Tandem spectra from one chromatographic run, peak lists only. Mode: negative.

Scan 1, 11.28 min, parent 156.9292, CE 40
78.959 999

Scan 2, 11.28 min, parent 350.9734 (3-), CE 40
78.959 73
156.946 577
174.957 999

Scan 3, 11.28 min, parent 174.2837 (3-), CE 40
78.959 301
156.946 999

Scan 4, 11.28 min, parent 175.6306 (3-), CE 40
78.959 228
156.946 70
157.950 999

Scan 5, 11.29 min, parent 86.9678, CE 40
78.959 999

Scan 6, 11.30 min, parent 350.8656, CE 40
78.959 130
156.946 606
174.957 999

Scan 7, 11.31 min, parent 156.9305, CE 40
78.959 999

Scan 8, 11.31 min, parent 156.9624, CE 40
78.959 999

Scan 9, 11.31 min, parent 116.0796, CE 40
73.030 99
99.926 999
116.080 233

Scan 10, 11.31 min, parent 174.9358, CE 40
78.959 417
156.946 999

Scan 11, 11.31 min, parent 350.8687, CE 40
78.959 137
156.946 634
174.957 999

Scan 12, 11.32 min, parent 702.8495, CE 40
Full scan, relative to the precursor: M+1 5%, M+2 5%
78.959 61
156.946 540
174.957 999
228.861 25
350.921 403

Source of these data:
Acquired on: Thermo Q Exactive HF-X Orbitrap
Study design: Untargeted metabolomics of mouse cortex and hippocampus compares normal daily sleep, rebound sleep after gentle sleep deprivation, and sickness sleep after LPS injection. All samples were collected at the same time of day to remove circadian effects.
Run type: pooled QC
Method: data-dependent MS/MS, negative mode
Run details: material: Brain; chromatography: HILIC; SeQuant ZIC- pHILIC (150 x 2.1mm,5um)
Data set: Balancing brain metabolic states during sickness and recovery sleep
